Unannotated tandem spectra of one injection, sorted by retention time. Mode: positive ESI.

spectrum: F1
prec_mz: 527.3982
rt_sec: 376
peak_list:
  89.0587: 2
  133.0852: 3
  227.2003: 100
  228.2039: 16
  509.3688: 16
  510.3721: 5
  527.3972: 6

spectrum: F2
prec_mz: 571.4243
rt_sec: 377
peak_list:
  89.0590: 3
  133.0851: 4
  177.1118: 2
  227.2003: 100
  228.2034: 16
  553.3952: 21
  554.3983: 7
  571.4246: 13

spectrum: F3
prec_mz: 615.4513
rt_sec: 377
peak_list:
  89.0590: 4
  133.0854: 5
  177.1121: 2
  227.2004: 100
  228.2037: 15
  597.4213: 15
  598.4251: 5
  615.4508: 17

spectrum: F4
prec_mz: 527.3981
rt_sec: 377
peak_list:
  89.0589: 3
  133.0855: 3
  227.2003: 100
  228.2039: 15
  509.3689: 16
  510.3731: 5
  527.3979: 5

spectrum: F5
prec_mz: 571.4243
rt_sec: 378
peak_list:
  89.0591: 3
  133.0855: 5
  227.2003: 100
  228.2038: 15
  553.3948: 17
  554.3986: 5
  571.4247: 11

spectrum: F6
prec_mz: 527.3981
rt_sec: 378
peak_list:
  89.0591: 3
  133.0854: 3
  227.2003: 100
  228.2039: 15
  509.3680: 16
  510.3711: 5
  527.3987: 6

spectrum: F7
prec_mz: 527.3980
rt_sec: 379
peak_list:
  89.0587: 3
  133.0849: 3
  227.2002: 100
  228.2038: 14
  509.3678: 17
  510.3728: 5
  527.3974: 6

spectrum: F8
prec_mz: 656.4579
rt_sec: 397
peak_list:
  89.0595: 10
  133.0820: 12
  143.1053: 50
  171.1377: 100
  177.1103: 12
  227.2005: 34
  241.2139: 12
  321.2400: 34
  359.2555: 12
  609.4514: 9
  611.9230: 9
  653.4219: 31
  654.4225: 15
  656.4619: 84

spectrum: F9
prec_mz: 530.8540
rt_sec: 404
peak_list:
  89.0586: 9
  133.0848: 12
  177.1109: 5
  211.2055: 3
  255.2317: 100
  256.2348: 17
  276.1586: 2
  519.8614: 3
  520.3694: 3
  522.3353: 4
  522.8444: 6
  528.3733: 3
  529.3359: 8
  530.8521: 10

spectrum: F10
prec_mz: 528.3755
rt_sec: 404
peak_list:
  89.0592: 10
  133.0839: 10
  177.1109: 5
  188.1026: 3
  211.2081: 3
  232.1320: 4
  255.2313: 100
  256.2363: 20
  519.8597: 5
  520.3673: 4
  522.3398: 7
  525.3067: 3
  526.4250: 3
  528.3774: 3

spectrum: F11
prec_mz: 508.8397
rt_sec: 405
peak_list:
  85.1002: 2
  89.0583: 7
  133.0862: 7
  177.1110: 5
  211.2059: 3
  255.2313: 100
  256.2354: 17
  257.2381: 2
  498.3466: 2
  500.3277: 4
  500.8266: 3
  507.2885: 5
  508.8385: 7

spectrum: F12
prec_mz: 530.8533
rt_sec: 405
peak_list:
  89.0587: 9
  133.0853: 7
  177.1092: 5
  211.2056: 3
  255.2313: 100
  256.2342: 18
  257.2394: 2
  519.8561: 4
  520.3644: 2
  522.3386: 6
  522.8384: 5
  529.2920: 3
  529.3301: 4
  530.8531: 8

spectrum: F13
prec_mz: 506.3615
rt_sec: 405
peak_list:
  89.0586: 7
  133.0844: 7
  166.0934: 2
  177.1121: 5
  188.1001: 2
  210.1162: 2
  211.2070: 4
  255.2316: 100
  256.2354: 17
  497.8499: 3
  498.3527: 2
  500.3261: 2
  500.8291: 2

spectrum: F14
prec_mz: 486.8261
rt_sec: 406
peak_list:
  81.0706: 2
  89.0587: 12
  133.0840: 10
  166.0895: 2
  177.1117: 6
  211.2051: 7
  221.1372: 3
  255.2315: 100
  256.2353: 21
  478.3159: 4
  478.8148: 3
  485.3078: 4
  486.8233: 2

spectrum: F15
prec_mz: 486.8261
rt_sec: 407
peak_list:
  89.0589: 9
  133.0856: 5
  166.0879: 3
  177.1114: 6
  210.1150: 3
  211.2051: 5
  255.2321: 100
  256.2346: 17
  478.3132: 2
  478.8123: 2
  485.3033: 3
  486.8287: 2

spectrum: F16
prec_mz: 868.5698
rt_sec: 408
peak_list:
  255.2315: 9
  256.2345: 8
  257.2372: 2
  639.3548: 2
  864.6158: 8
  865.6158: 4
  868.5695: 100

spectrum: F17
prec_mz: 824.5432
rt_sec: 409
peak_list:
  255.2312: 7
  256.2358: 6
  257.2379: 3
  595.3290: 2
  820.5897: 7
  821.5909: 3
  824.5437: 100

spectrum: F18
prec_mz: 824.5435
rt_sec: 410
peak_list:
  255.2316: 6
  256.2352: 6
  257.2385: 3
  595.3337: 2
  820.5917: 5
  821.5923: 3
  824.5436: 100

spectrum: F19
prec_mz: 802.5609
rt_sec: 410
peak_list:
  89.0589: 6
  133.0855: 9
  177.1119: 4
  255.2315: 100
  256.2355: 18
  387.3109: 3
  802.5611: 8

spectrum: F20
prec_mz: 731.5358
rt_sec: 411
peak_list:
  89.0591: 5
  133.0852: 6
  177.1120: 2
  255.2320: 100
  256.2354: 18
  713.5066: 8
  714.5089: 3
  731.5365: 23

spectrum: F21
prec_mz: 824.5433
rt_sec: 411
peak_list:
  255.2310: 7
  256.2362: 5
  257.2393: 3
  595.3318: 2
  820.5911: 7
  821.5916: 3
  824.5444: 100

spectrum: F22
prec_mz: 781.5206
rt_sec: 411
peak_list:
  779.5146: 100
  781.5212: 10

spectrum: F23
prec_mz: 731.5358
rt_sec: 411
peak_list:
  89.0591: 5
  133.0851: 6
  177.1116: 3
  255.2319: 100
  256.2354: 18
  713.5060: 12
  714.5089: 4
  731.5355: 35

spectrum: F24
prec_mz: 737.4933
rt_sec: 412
peak_list:
  735.4882: 100
  737.4949: 10

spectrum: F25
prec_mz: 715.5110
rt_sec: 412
peak_list:
  89.0593: 5
  133.0854: 8
  177.1120: 5
  255.2321: 100
  256.2354: 18
  387.3111: 3
  713.5062: 15

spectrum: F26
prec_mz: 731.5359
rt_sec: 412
peak_list:
  89.0590: 5
  133.0854: 6
  177.1119: 2
  255.2317: 100
  256.2350: 18
  257.2382: 2
  713.5068: 9
  714.5089: 3
  731.5353: 25

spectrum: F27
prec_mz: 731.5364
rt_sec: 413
peak_list:
  89.0590: 5
  133.0852: 6
  255.2317: 100
  256.2350: 17
  257.2378: 2
  713.5060: 8
  714.5117: 3
  731.5353: 22

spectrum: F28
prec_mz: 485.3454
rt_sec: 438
peak_list:
  89.0582: 4
  147.0769: 4
  165.1589: 5
  177.1037: 4
  208.0895: 4
  226.2220: 6
  243.2333: 4
  261.2415: 5
  364.7804: 4
  442.3250: 5
  483.2838: 5
  483.3410: 6
  483.3677: 5
  485.3428: 100

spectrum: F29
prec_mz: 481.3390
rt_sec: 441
peak_list:
  87.0436: 4
  89.0592: 20
  109.0989: 3
  133.0856: 32
  134.0907: 4
  177.1122: 13
  199.1235: 3
  221.1331: 5
  239.2348: 3
  283.2285: 3
  283.2634: 100
  284.2649: 13
  285.2693: 5
  479.3392: 8

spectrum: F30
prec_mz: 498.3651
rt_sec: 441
peak_list:
  85.1016: 4
  89.0593: 8
  123.1166: 3
  133.0848: 6
  177.1116: 4
  188.1027: 2
  239.2348: 7
  283.2633: 100
  284.2672: 13
  479.3982: 3
  489.8503: 2
  492.3311: 4

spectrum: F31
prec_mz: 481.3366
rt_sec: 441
peak_list:
  87.0436: 3
  89.0591: 19
  133.0847: 18
  155.1018: 3
  177.1126: 13
  221.1381: 3
  239.2366: 3
  283.2182: 2
  283.2628: 100
  284.2686: 18
  470.3176: 2
  479.3369: 3

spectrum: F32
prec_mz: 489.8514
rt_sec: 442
peak_list:
  85.1009: 2
  89.0578: 6
  97.0972: 2
  133.0846: 11
  171.1358: 5
  177.1113: 6
  199.1276: 3
  239.2362: 7
  283.1980: 2
  283.2629: 100
  284.2682: 17
  285.2719: 3
  487.3180: 4
  488.3012: 7

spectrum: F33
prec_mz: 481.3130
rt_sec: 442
peak_list:
  87.0413: 2
  89.0586: 15
  131.0682: 2
  133.0853: 23
  177.1113: 12
  221.1402: 5
  239.2360: 6
  283.2628: 100
  284.2657: 20
  285.2696: 2
  481.3070: 88

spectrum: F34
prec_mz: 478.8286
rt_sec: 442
peak_list:
  87.0434: 3
  89.0583: 13
  133.0854: 10
  155.1003: 2
  177.1100: 6
  239.2372: 3
  283.2624: 100
  284.2653: 16
  377.2170: 2
  470.3130: 4

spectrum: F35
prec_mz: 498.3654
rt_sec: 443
peak_list:
  89.0585: 5
  95.0849: 3
  97.1002: 3
  133.0849: 7
  177.1087: 4
  232.1284: 3
  239.2363: 5
  254.1441: 2
  283.2624: 100
  284.2662: 20
  373.2191: 5
  492.3282: 6
  492.8280: 4
  496.3125: 2

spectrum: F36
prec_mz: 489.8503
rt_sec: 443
peak_list:
  83.0861: 4
  87.0424: 3
  89.0589: 9
  109.0994: 4
  133.0853: 13
  171.1387: 3
  177.1129: 3
  221.1440: 4
  239.2353: 7
  283.2633: 100
  284.2665: 26
  285.2758: 3
  487.3264: 3
  488.3043: 4

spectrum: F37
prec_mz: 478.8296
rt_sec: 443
peak_list:
  89.0586: 9
  109.1008: 2
  133.0855: 10
  177.1109: 3
  239.2364: 5
  283.2624: 100
  284.2648: 20
  470.3150: 4
  470.8148: 2

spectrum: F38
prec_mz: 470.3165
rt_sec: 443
peak_list:
  81.0696: 3
  83.0837: 3
  89.0582: 13
  95.0854: 4
  109.1004: 3
  133.0874: 4
  144.0748: 4
  232.1270: 3
  239.2376: 7
  243.1542: 2
  283.2634: 100
  284.2662: 13
  377.2099: 2
  470.3154: 4

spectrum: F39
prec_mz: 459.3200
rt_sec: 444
peak_list:
  89.0587: 19
  123.1164: 4
  133.0856: 23
  134.0889: 3
  155.1009: 5
  177.1118: 21
  239.2360: 6
  265.1677: 2
  283.2630: 100
  284.2664: 22
  285.2691: 3
  309.1922: 2
  456.7870: 4
  457.3423: 3

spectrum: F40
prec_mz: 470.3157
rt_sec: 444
peak_list:
  85.1015: 3
  89.0602: 11
  102.0651: 3
  133.0856: 12
  144.0751: 4
  166.0929: 3
  239.2378: 9
  265.1659: 3
  283.1953: 3
  283.2624: 100
  284.2662: 25
  285.2815: 3
  307.2578: 3
  470.3207: 6

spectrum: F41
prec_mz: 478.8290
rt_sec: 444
peak_list:
  89.0595: 11
  95.0850: 5
  99.1168: 3
  124.0787: 3
  133.0849: 14
  171.1407: 3
  199.1663: 4
  239.2355: 8
  283.2635: 100
  284.2660: 21
  285.2712: 4
  351.1987: 3
  470.3170: 6
  470.8216: 3

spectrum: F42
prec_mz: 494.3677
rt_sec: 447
peak_list:
  89.0622: 6
  119.0595: 3
  170.1025: 4
  185.1903: 3
  222.1521: 4
  245.2290: 3
  255.2308: 100
  256.2309: 13
  264.1875: 3
  283.1691: 3
  283.2625: 9
  284.2644: 4
  309.2754: 11
  357.1970: 3

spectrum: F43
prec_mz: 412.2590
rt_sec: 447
peak_list:
  89.0577: 16
  111.1066: 8
  122.0479: 11
  133.0814: 19
  139.1439: 9
  166.0932: 9
  175.0759: 9
  197.0914: 10
  205.0909: 9
  279.1104: 9
  283.2603: 30
  302.2016: 9
  410.4775: 14
  412.2563: 100

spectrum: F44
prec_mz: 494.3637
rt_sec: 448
peak_list:
  89.0603: 19
  102.0640: 8
  124.0823: 5
  131.0745: 6
  133.0745: 9
  175.1014: 5
  177.1093: 15
  223.0951: 5
  255.2324: 100
  256.2341: 12
  265.2483: 6
  283.2638: 13
  309.2784: 45
  357.1886: 5

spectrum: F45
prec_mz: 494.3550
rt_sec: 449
peak_list:
  87.0372: 7
  89.0584: 40
  90.0625: 7
  111.0436: 7
  133.0899: 19
  160.1424: 8
  177.1136: 17
  247.2456: 9
  255.2324: 100
  283.2604: 39
  284.2719: 8
  309.2800: 81
  310.2798: 13
  362.2348: 9

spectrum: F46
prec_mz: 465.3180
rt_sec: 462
peak_list:
  128.1561: 9
  133.0833: 10
  171.1371: 9
  178.7962: 13
  188.1005: 12
  239.1522: 10
  283.2617: 14
  330.1822: 8
  347.2310: 9
  425.3793: 9
  427.3509: 9
  463.2957: 11
  463.3687: 10
  465.3154: 100

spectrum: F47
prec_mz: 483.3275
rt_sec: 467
peak_list:
  481.3501: 100
  483.3292: 50

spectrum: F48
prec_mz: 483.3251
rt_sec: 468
peak_list:
  481.3503: 100
  483.3293: 32

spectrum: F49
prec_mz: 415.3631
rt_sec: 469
peak_list:
  107.9687: 13
  123.0792: 22
  151.0755: 100
  152.0785: 16
  177.0909: 15
  180.1852: 9
  191.1068: 43
  197.1932: 11
  233.1989: 8
  283.2609: 8
  308.8628: 11
  309.2794: 19
  372.3245: 9
  413.2522: 13

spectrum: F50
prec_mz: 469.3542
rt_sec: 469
peak_list:
  95.0456: 8
  125.1289: 7
  149.1285: 8
  159.0883: 8
  173.1435: 9
  247.2104: 8
  257.1310: 10
  265.2235: 7
  289.2887: 10
  381.2659: 8
  420.3305: 8
  466.3199: 15
  467.3160: 16
  469.3474: 100

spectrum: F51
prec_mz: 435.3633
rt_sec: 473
peak_list:
  84.0812: 10
  98.9832: 100
  107.0866: 10
  109.0665: 13
  116.9989: 14
  196.1711: 10
  198.9901: 8
  199.1676: 10
  227.2010: 8
  231.0228: 10
  283.2347: 8
  400.3123: 10
  433.2949: 16
  433.3502: 11

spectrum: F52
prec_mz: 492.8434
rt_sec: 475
peak_list:
  81.0699: 2
  89.0593: 14
  95.0849: 2
  133.0854: 14
  171.1375: 6
  177.1096: 7
  199.1281: 4
  199.1700: 2
  221.1376: 5
  227.2001: 5
  297.2779: 7
  311.2943: 100
  312.2951: 10
  313.3058: 2

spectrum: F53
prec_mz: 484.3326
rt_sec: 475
peak_list:
  133.0859: 10
  171.1360: 7
  177.1141: 4
  188.1065: 4
  210.1160: 7
  227.2009: 8
  232.1315: 10
  243.1484: 4
  267.2647: 7
  311.2946: 100
  312.2965: 24
  321.7476: 4
  354.1931: 4
  482.3573: 5

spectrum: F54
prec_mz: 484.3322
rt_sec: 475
peak_list:
  81.0695: 2
  89.0591: 3
  123.1175: 3
  133.0856: 8
  166.0908: 4
  171.1387: 5
  177.1096: 3
  210.1154: 3
  267.2697: 5
  311.2952: 100
  312.3000: 28
  313.3007: 3
  481.2740: 3
  481.3451: 2

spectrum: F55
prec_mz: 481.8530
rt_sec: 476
peak_list:
  81.0697: 3
  85.0997: 4
  89.0588: 9
  95.0840: 4
  133.0850: 9
  171.1338: 4
  177.1124: 7
  210.1123: 4
  227.2011: 7
  232.1296: 3
  311.2950: 100
  312.2980: 23
  463.4048: 8
  480.2977: 5

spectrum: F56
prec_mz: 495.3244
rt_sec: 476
peak_list:
  81.0684: 2
  87.0412: 2
  89.0584: 16
  133.0844: 22
  177.1111: 10
  221.1379: 3
  267.2701: 4
  311.2942: 100
  312.2974: 23
  313.2994: 2
  495.3231: 98

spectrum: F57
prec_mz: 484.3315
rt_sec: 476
peak_list:
  81.0681: 3
  89.0576: 6
  95.0853: 4
  97.1001: 3
  109.1007: 5
  123.1168: 3
  133.0874: 4
  177.1107: 5
  188.1034: 3
  210.1143: 4
  267.2722: 7
  311.2947: 100
  312.2980: 19
  313.3016: 5

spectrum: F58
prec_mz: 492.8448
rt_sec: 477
peak_list:
  87.0451: 2
  89.0589: 18
  109.1011: 4
  133.0847: 15
  134.0874: 2
  177.1124: 7
  188.1049: 3
  210.1133: 3
  249.2550: 2
  267.2668: 4
  311.2939: 100
  312.2967: 21
  313.2960: 2

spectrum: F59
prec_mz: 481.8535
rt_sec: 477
peak_list:
  85.0993: 3
  89.0591: 6
  133.0844: 8
  177.1102: 3
  188.1003: 2
  267.2639: 4
  268.2705: 3
  311.2947: 100
  312.2964: 13
  333.1894: 3
  351.1896: 2
  463.4103: 3
  464.4094: 3
  480.3009: 6

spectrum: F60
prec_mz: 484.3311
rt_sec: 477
peak_list:
  85.1002: 3
  89.0586: 8
  97.1013: 4
  133.0854: 5
  166.0907: 4
  177.1129: 4
  188.1046: 4
  249.2594: 3
  267.2679: 12
  268.2752: 3
  311.2943: 100
  312.2973: 20
  313.3009: 3

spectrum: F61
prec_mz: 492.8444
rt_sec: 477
peak_list:
  85.1013: 3
  87.0430: 4
  89.0593: 11
  95.0837: 5
  133.0850: 17
  171.1364: 3
  177.1131: 10
  221.1329: 3
  267.2698: 8
  311.2946: 100
  312.2962: 23
  447.4094: 3
  459.2860: 3
  484.8406: 5

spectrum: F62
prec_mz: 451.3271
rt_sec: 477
peak_list:
  85.0994: 5
  89.0578: 22
  95.0884: 5
  98.9843: 6
  133.0842: 26
  175.0954: 6
  177.1104: 14
  221.1408: 6
  227.2019: 9
  283.1682: 6
  311.2953: 100
  312.2971: 20
  318.2014: 7
  448.7950: 9

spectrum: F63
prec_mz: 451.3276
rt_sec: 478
peak_list:
  87.0439: 4
  89.0590: 30
  90.0629: 3
  97.1005: 3
  98.9822: 3
  133.0858: 32
  171.1354: 11
  177.1105: 22
  183.1744: 3
  221.1364: 4
  227.2017: 7
  311.2949: 100
  312.2467: 3
  312.2975: 19

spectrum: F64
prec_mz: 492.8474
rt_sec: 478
peak_list:
  82.0756: 4
  83.0846: 5
  85.0988: 6
  89.0581: 7
  133.0850: 21
  155.0955: 5
  177.1079: 5
  267.2690: 4
  268.2668: 4
  311.2935: 100
  312.2930: 15
  351.7136: 8
  431.7590: 5
  484.3323: 10

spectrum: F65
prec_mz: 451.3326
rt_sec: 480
peak_list:
  89.0615: 40
  102.0611: 7
  127.1473: 8
  133.0854: 8
  155.0956: 9
  171.1349: 9
  177.1106: 12
  183.1696: 10
  221.1390: 14
  227.1935: 11
  243.1586: 8
  249.2570: 7
  311.2925: 100
  312.2993: 36

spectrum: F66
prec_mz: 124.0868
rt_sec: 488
peak_list:
  123.0997: 6
  124.0369: 7
  124.0855: 100

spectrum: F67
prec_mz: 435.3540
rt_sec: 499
peak_list:
  85.1027: 7
  89.0602: 6
  98.9825: 100
  196.9831: 8
  197.0116: 11
  198.9921: 6
  228.9982: 6
  232.7806: 8
  281.1086: 6
  311.2978: 55
  312.2959: 15
  370.1994: 7
  390.1000: 8
  433.3079: 37

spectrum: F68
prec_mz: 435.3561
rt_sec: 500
peak_list:
  97.0986: 10
  98.9843: 100
  116.9941: 20
  128.1060: 11
  197.0151: 23
  230.0054: 9
  239.1457: 11
  241.2231: 11
  249.1675: 9
  265.0789: 8
  267.1732: 15
  311.2983: 23
  363.2060: 9
  433.2872: 30

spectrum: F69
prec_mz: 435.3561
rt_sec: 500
peak_list:
  98.9826: 100
  116.9914: 20
  118.9953: 8
  184.1246: 8
  194.9910: 7
  196.9976: 12
  198.0269: 8
  213.0036: 20
  214.9854: 7
  279.0901: 8
  311.2988: 17
  312.3013: 7
  398.8210: 8
  433.2984: 12

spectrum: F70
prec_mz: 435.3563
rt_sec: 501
peak_list:
  89.0567: 9
  98.9826: 100
  116.9946: 15
  150.0424: 12
  157.1204: 8
  197.0104: 26
  215.9994: 9
  230.2254: 11
  233.0008: 10
  268.0896: 8
  299.0812: 11
  311.2874: 9
  338.1129: 9
  433.3102: 34

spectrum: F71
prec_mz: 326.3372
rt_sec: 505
peak_list:
  83.0833: 8
  87.0459: 7
  107.0857: 5
  111.0793: 6
  226.1270: 5
  256.1202: 8
  280.1986: 7
  284.2559: 7
  284.2963: 99
  285.2967: 47
  286.3070: 6
  287.2899: 9
  326.3420: 100

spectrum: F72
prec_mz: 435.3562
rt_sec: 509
peak_list:
  98.9833: 100
  147.1151: 8
  175.1146: 12
  182.9924: 6
  194.9952: 8
  212.9876: 6
  229.0031: 11
  310.3101: 7
  311.2964: 11
  325.2252: 7
  433.1809: 8
  433.2938: 22
  433.3484: 8
  435.3527: 8

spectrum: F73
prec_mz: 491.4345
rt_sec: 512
peak_list:
  85.0997: 16
  89.0583: 36
  97.0999: 11
  133.0854: 33
  169.1482: 7
  169.1964: 9
  179.1027: 7
  239.1486: 9
  311.2934: 100
  312.2977: 20
  313.2802: 7
  341.3325: 14
  433.2454: 7
  491.4298: 45

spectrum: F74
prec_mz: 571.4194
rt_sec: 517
peak_list:
  81.0294: 33
  115.1107: 62
  117.0885: 28
  173.1518: 45
  185.1335: 20
  227.2011: 49
  228.2009: 12
  231.1967: 12
  233.1758: 19
  568.4161: 18
  568.5563: 13
  569.3117: 13
  569.4063: 100
  571.4165: 96

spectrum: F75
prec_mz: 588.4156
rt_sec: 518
peak_list:
  89.0585: 5
  117.0909: 12
  183.1749: 7
  199.1268: 3
  199.1697: 4
  227.2008: 100
  228.2050: 8
  229.2038: 4
  271.2232: 4
  309.2785: 5
  334.2354: 4
  585.4267: 11
  585.9062: 8
  586.4188: 10

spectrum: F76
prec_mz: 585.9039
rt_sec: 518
peak_list:
  123.1169: 4
  133.0858: 9
  175.1356: 5
  177.1092: 3
  183.1767: 4
  227.2008: 100
  228.2038: 14
  255.2243: 4
  283.2655: 5
  582.3892: 7
  582.8975: 6
  583.4124: 9
  583.9225: 3
  585.9097: 22

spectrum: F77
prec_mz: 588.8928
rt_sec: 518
peak_list:
  87.0403: 3
  89.0576: 5
  133.0855: 3
  175.1376: 5
  199.1701: 5
  227.1998: 100
  228.2038: 19
  279.1921: 3
  309.2795: 4
  311.2932: 5
  585.4510: 5
  585.9041: 12
  586.4103: 11
  588.8865: 26

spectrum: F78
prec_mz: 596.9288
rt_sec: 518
peak_list:
  81.0290: 4
  117.0886: 6
  133.0863: 5
  199.1685: 6
  227.2016: 100
  228.2033: 16
  255.2323: 5
  310.3093: 5
  311.2934: 6
  339.3284: 28
  340.3331: 8
  577.4726: 10
  594.5985: 5
  595.4142: 17

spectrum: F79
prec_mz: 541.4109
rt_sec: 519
peak_list:
  87.0414: 9
  142.0347: 7
  204.1296: 7
  206.9207: 8
  227.1962: 8
  247.2372: 7
  279.1305: 6
  281.0610: 11
  281.2892: 7
  369.2690: 9
  525.4574: 8
  538.5379: 12
  539.3658: 10
  541.4061: 100

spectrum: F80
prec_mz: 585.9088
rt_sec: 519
peak_list:
  89.0596: 3
  117.0911: 2
  199.1702: 3
  227.2010: 100
  228.2013: 9
  255.2358: 2
  283.2643: 2
  582.8738: 2
  583.4219: 7
  583.9277: 3
  585.9029: 27

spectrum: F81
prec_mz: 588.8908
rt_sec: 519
peak_list:
  89.0595: 7
  95.0857: 4
  117.0925: 4
  183.1731: 4
  199.1696: 5
  227.2001: 100
  228.2027: 21
  255.2291: 7
  323.2143: 4
  585.4363: 5
  585.9080: 20
  586.4057: 23
  586.9047: 4
  588.8872: 57

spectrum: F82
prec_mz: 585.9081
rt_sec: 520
peak_list:
  89.0601: 2
  183.1742: 5
  199.1688: 7
  227.2006: 100
  228.2026: 17
  255.2323: 5
  283.2625: 4
  345.2189: 4
  367.2374: 2
  582.8777: 3
  583.3720: 3
  583.4222: 5
  585.9053: 24

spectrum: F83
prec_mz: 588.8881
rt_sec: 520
peak_list:
  117.0898: 4
  183.1734: 9
  227.2002: 100
  228.2041: 20
  233.1736: 4
  255.2331: 6
  310.3090: 5
  323.2138: 4
  339.3291: 9
  345.2216: 6
  585.9106: 49
  586.4124: 38
  586.9102: 12
  588.8887: 98

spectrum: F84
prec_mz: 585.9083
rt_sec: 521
peak_list:
  95.0837: 5
  117.0893: 2
  134.0872: 3
  183.1813: 3
  199.1686: 7
  227.2002: 100
  228.2033: 15
  283.2621: 6
  333.1882: 4
  582.3870: 3
  582.9076: 3
  583.4429: 6
  583.9380: 5
  585.9124: 34

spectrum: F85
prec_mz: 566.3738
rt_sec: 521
peak_list:
  89.0571: 4
  97.0985: 2
  133.0884: 3
  183.1736: 3
  227.2010: 75
  228.2036: 11
  229.2103: 4
  255.2378: 7
  282.2728: 4
  283.2589: 5
  310.3138: 3
  563.8947: 18
  564.3900: 6
  566.3729: 100

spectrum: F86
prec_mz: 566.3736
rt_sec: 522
peak_list:
  109.1025: 2
  171.1399: 2
  183.1713: 2
  199.1694: 4
  227.1994: 58
  228.2038: 10
  255.2309: 4
  282.2698: 2
  301.1964: 2
  310.3092: 7
  377.2158: 2
  563.8970: 12
  564.4010: 12
  566.3724: 100

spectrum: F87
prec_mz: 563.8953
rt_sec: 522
peak_list:
  133.0853: 4
  183.1740: 8
  199.1691: 6
  227.2008: 100
  228.2077: 19
  255.2301: 8
  282.2772: 7
  283.2657: 5
  301.2003: 6
  310.3104: 7
  311.3018: 5
  561.3270: 7
  561.3882: 6
  563.8964: 29

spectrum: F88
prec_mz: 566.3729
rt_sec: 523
peak_list:
  133.1001: 3
  183.1749: 2
  199.1650: 3
  227.1572: 3
  227.1994: 36
  228.2062: 7
  282.2757: 3
  283.2741: 3
  310.3188: 2
  311.3052: 3
  377.2168: 3
  563.8914: 12
  564.3973: 8
  566.3733: 100

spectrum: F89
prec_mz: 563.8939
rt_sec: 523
peak_list:
  87.0415: 4
  133.0804: 7
  183.1745: 5
  199.1659: 7
  227.1516: 5
  227.2009: 100
  228.2040: 24
  255.2299: 9
  282.2816: 5
  310.3090: 10
  311.2975: 4
  561.3240: 20
  561.4047: 6
  563.8959: 27

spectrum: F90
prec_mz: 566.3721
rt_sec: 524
peak_list:
  183.1693: 3
  199.1695: 6
  200.1754: 2
  227.1994: 41
  228.2034: 5
  255.2383: 4
  256.2328: 4
  282.2842: 2
  283.2608: 6
  299.2993: 3
  310.3130: 5
  563.8918: 13
  564.3948: 9
  566.3725: 100

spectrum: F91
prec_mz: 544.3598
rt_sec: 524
peak_list:
  87.0430: 5
  183.1739: 6
  199.1667: 6
  200.1717: 3
  227.1983: 53
  228.2053: 4
  254.1097: 3
  255.2298: 4
  301.7042: 5
  323.2083: 4
  541.8824: 9
  542.3912: 3
  542.5449: 4
  544.3587: 100

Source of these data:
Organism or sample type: Homo sapiens
Instrument: maXis impact HD
Preparation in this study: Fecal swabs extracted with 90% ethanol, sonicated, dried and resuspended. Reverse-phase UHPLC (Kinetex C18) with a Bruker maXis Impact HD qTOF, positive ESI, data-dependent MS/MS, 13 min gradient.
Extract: 90% ethanol-water
Method: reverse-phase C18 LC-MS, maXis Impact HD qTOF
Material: stool (fecal swab)
Dataset: American Gut Phase 1 - Metabolomics
